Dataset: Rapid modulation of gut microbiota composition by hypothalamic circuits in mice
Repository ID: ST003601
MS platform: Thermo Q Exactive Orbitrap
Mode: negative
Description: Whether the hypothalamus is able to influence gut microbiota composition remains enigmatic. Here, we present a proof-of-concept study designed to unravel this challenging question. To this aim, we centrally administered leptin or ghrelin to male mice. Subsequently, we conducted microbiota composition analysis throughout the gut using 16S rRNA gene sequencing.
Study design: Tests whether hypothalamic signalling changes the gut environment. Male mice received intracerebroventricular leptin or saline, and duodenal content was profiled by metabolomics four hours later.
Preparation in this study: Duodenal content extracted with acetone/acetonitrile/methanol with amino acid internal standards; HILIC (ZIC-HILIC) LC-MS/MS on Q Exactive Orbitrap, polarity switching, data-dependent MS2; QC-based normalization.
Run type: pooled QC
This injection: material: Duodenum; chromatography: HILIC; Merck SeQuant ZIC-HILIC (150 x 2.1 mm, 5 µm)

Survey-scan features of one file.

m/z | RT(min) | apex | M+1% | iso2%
401.157 | 5.48 | 7.1e4 | - | -
155.875 | 5.48 | 2.3e4 | - | -
91.991 | 5.53 | 1.4e5 | - | -
185.057 | 5.53 | 8.3e4 | - | -
193.018 | 5.53 | 6.5e4 | - | -
91.014 | 5.53 | 4.5e4 | - | -
116.008 | 5.53 | 3.1e4 | - | -
133.022 | 5.59 | 7.2e4 | - | -
277.998 | 5.64 | 4.1e4 | - | -
71.795 | 5.64 | 3.0e4 | - | -
168.982 | 5.69 | 1.8e5 | - | -
498.250 | 5.69 | 4.5e4 | - | -
408.090 | 5.75 | 1.7e5 | - | -
515.319 | 5.80 | 3.3e5 | - | -
473.146 | 5.80 | 2.6e5 | - | -
514.359 | 5.80 | 1.2e5 | - | -
271.128 | 5.80 | 8.2e4 | - | -
514.380 | 5.80 | 7.9e4 | - | -
514.370 | 5.80 | 6.7e4 | - | -
128.574 | 5.86 | 6.7e5 | - | -
515.327 | 5.86 | 3.6e5 | - | -
128.825 | 5.86 | 1.8e5 | - | -
514.592 | 5.86 | 1.1e5 | 36 | -
515.339 | 5.86 | 1.1e5 | - | -
391.155 | 5.86 | 4.6e4 | - | -
79.955 | 5.86 | 4.2e4 | - | -
556.333 | 5.91 | 1.4e5 | - | -
513.966 | 5.91 | 1.2e5 | - | -
547.294 | 5.91 | 1.1e5 | - | -
91.990 | 5.96 | 1.3e5 | - | -
312.999 | 6.02 | 2.5e5 | - | -
671.467 | 6.02 | 5.9e4 | - | -
336.112 | 6.07 | 6.7e4 | - | -
254.015 | 6.13 | 8.5e5 | - | -
528.263 | 6.13 | 4.2e5 | 36 | -
66.010 | 6.13 | 3.0e5 | - | -
231.932 | 6.13 | 2.2e5 | - | -
169.052 | 6.13 | 1.9e5 | - | -
184.993 | 6.13 | 1.8e5 | - | -
228.983 | 6.13 | 1.7e5 | - | -
133.020 | 6.13 | 1.6e5 | - | -
338.128 | 6.13 | 1.2e5 | - | -
140.987 | 6.13 | 5.6e4 | - | -
144.068 | 6.13 | 4.5e4 | - | -
150.993 | 6.13 | 3.8e4 | - | -
117.057 | 6.13 | 2.9e4 | - | -
137.000 | 6.13 | 2.4e4 | - | -
86.000 | 6.18 | 7.3e5 | - | -
68.996 | 6.18 | 7.1e5 | - | -
718.361 | 6.18 | 7.1e5 | 41 | -
135.972 | 6.18 | 7.0e5 | - | -
266.063 | 6.18 | 6.1e5 | - | -
175.026 | 6.18 | 4.2e5 | - | -
134.866 | 6.18 | 3.8e5 | - | -
173.058 | 6.18 | 3.5e5 | - | -
498.289 | 6.18 | 2.9e5 | - | -
136.864 | 6.18 | 2.3e5 | - | -
71.014 | 6.18 | 2.3e5 | - | -
155.000 | 6.18 | 1.9e5 | - | -
113.990 | 6.18 | 1.7e5 | - | -
147.031 | 6.18 | 1.6e5 | - | -
170.944 | 6.18 | 1.3e5 | - | -
83.025 | 6.18 | 1.1e5 | - | -
134.001 | 6.18 | 9.4e4 | - | -
119.036 | 6.18 | 8.8e4 | - | -
72.993 | 6.18 | 6.6e4 | - | -
739.512 | 6.18 | 5.8e4 | - | -
225.008 | 6.18 | 5.5e4 | - | -
139.005 | 6.18 | 5.2e4 | - | -
144.993 | 6.18 | 4.5e4 | - | -
178.978 | 6.18 | 4.2e4 | - | -
166.015 | 6.18 | 3.8e4 | - | -
182.924 | 6.18 | 3.8e4 | - | -
124.016 | 6.18 | 3.3e4 | - | -
417.119 | 6.24 | 9.0e5 | - | -
762.388 | 6.24 | 7.9e5 | 40 | -
555.274 | 6.24 | 7.1e5 | - | -
199.039 | 6.24 | 6.6e5 | - | -
706.314 | 6.24 | 3.6e5 | 29 | -
201.035 | 6.24 | 2.5e5 | - | -
337.039 | 6.24 | 1.5e5 | - | -
395.081 | 6.24 | 1.2e5 | - | -
129.057 | 6.24 | 9.3e4 | - | -
433.114 | 6.24 | 7.6e4 | - | -
513.980 | 6.24 | 6.9e4 | - | -
163.062 | 6.24 | 6.0e4 | - | -
91.014 | 6.24 | 5.0e4 | - | -
138.021 | 6.24 | 4.5e4 | - | -
171.079 | 6.24 | 3.7e4 | - | -
325.239 | 6.24 | 3.7e4 | - | -
138.861 | 6.24 | 3.4e4 | - | -
525.270 | 6.29 | 7.2e4 | - | -
220.963 | 6.29 | 4.4e4 | - | -
172.099 | 6.29 | 4.3e4 | - | -
145.063 | 6.29 | 3.4e4 | - | -
79.953 | 6.29 | 2.7e4 | - | -
509.288 | 6.35 | 1.2e5 | - | -
514.598 | 6.35 | 9.2e4 | - | -
311.169 | 6.35 | 2.9e4 | - | -
91.022 | 6.35 | 2.8e4 | - | -
507.273 | 6.40 | 3.1e5 | - | -
216.099 | 6.40 | 2.1e5 | - | -
514.348 | 6.40 | 2.0e5 | - | -
280.622 | 6.40 | 9.7e4 | - | -
162.984 | 6.40 | 5.7e4 | - | -
182.977 | 6.40 | 5.5e4 | - | -
161.047 | 6.40 | 5.3e4 | - | -
131.073 | 6.40 | 3.5e4 | - | -
194.104 | 6.40 | 3.1e4 | - | -
71.795 | 6.40 | 2.6e4 | - | -
774.547 | 6.45 | 3.8e5 | 37 | -
539.123 | 6.45 | 2.1e5 | - | -
433.236 | 6.45 | 7.2e4 | - | -
183.005 | 6.45 | 5.3e4 | - | -
778.577 | 6.45 | 4.8e4 | - | -
127.016 | 6.45 | 4.5e4 | - | -
121.031 | 6.45 | 3.7e4 | - | -
117.057 | 6.45 | 3.0e4 | - | -
84.010 | 6.45 | 2.7e4 | - | -
61.988 | 6.51 | 8.9e5 | - | -
528.299 | 6.51 | 6.2e5 | - | -
746.515 | 6.51 | 4.3e5 | 46 | -
704.298 | 6.51 | 3.5e5 | - | -
750.547 | 6.51 | 2.7e5 | 54 | -
748.530 | 6.51 | 1.3e5 | - | -
222.027 | 6.51 | 3.1e4 | - | -
483.273 | 6.56 | 8.2e5 | - | -
508.222 | 6.56 | 6.2e5 | - | -
722.515 | 6.56 | 2.9e5 | 51 | -
168.982 | 6.56 | 9.6e4 | - | -
192.034 | 6.56 | 4.5e4 | - | -
189.005 | 6.62 | 5.3e5 | - | -
762.511 | 6.62 | 4.0e5 | 44 | -
790.542 | 6.62 | 3.7e5 | 46 | -
764.526 | 6.62 | 3.1e5 | - | -
885.552 | 6.62 | 2.0e5 | 42 | -
776.561 | 6.62 | 7.9e4 | - | -
93.009 | 6.68 | 8.7e5 | - | -
738.509 | 6.68 | 7.2e5 | - | -
857.522 | 6.68 | 1.3e5 | 41 | -
179.003 | 6.68 | 7.6e4 | - | -
91.029 | 6.68 | 6.7e4 | - | -
740.524 | 6.73 | 5.0e5 | - | -
302.599 | 6.73 | 1.3e5 | - | -
91.001 | 6.79 | 8.4e5 | - | -
714.510 | 6.79 | 7.5e5 | - | -
80.966 | 6.79 | 3.4e5 | - | -
90.981 | 6.79 | 2.0e5 | - | -
271.127 | 6.84 | 1.3e5 | - | -
833.519 | 6.90 | 6.1e5 | 52 | -
861.552 | 6.90 | 3.0e5 | 49 | -
514.588 | 6.90 | 1.3e5 | - | -
192.068 | 6.90 | 5.5e4 | - | -
513.975 | 6.95 | 3.0e5 | - | -
514.606 | 6.95 | 2.1e5 | - | -
79.955 | 6.95 | 9.1e4 | - | -
79.956 | 6.95 | 7.2e4 | - | -
92.011 | 6.95 | 6.5e4 | - | -
91.012 | 6.95 | 5.8e4 | - | -
128.825 | 7.00 | 4.4e5 | - | -
91.991 | 7.00 | 4.2e5 | - | -
498.250 | 7.00 | 1.0e5 | - | -
129.076 | 7.00 | 6.6e4 | - | -
528.263 | 7.06 | 8.9e5 | - | -
723.981 | 7.06 | 2.5e5 | - | -
496.272 | 7.06 | 1.8e5 | - | -
313.024 | 7.11 | 8.6e5 | - | -
706.314 | 7.11 | 8.3e5 | - | -
257.078 | 7.11 | 3.1e5 | - | -
243.171 | 7.11 | 2.7e5 | - | -
91.991 | 7.11 | 1.6e5 | - | -
437.268 | 7.11 | 6.3e4 | - | -
318.963 | 7.17 | 8.0e5 | - | -
305.013 | 7.17 | 6.5e5 | - | -
208.986 | 7.17 | 6.1e5 | - | -
71.014 | 7.17 | 5.3e5 | - | -
134.866 | 7.17 | 5.2e5 | - | -
320.960 | 7.17 | 4.8e5 | - | -
297.046 | 7.17 | 4.4e5 | - | -
383.047 | 7.17 | 3.8e5 | - | -
210.984 | 7.17 | 3.2e5 | - | -
136.864 | 7.17 | 2.6e5 | - | -
83.014 | 7.17 | 2.4e5 | - | -
263.040 | 7.17 | 2.0e5 | - | -
276.036 | 7.17 | 1.5e5 | - | -
409.236 | 7.17 | 1.2e5 | - | -
112.013 | 7.17 | 1.1e5 | - | -
354.921 | 7.17 | 1.1e5 | - | -
134.001 | 7.17 | 8.3e4 | - | -
255.012 | 7.17 | 8.1e4 | - | -
63.505 | 7.17 | 7.4e4 | - | -
433.236 | 7.17 | 6.9e4 | - | -
322.957 | 7.17 | 6.4e4 | - | -
118.052 | 7.17 | 4.7e4 | - | -
183.057 | 7.17 | 4.3e4 | - | -
221.031 | 7.22 | 9.0e5 | - | -
101.025 | 7.22 | 1.6e5 | - | -
96.010 | 7.22 | 1.4e5 | - | -
183.005 | 7.22 | 8.7e4 | - | -
126.021 | 7.22 | 7.8e4 | - | -
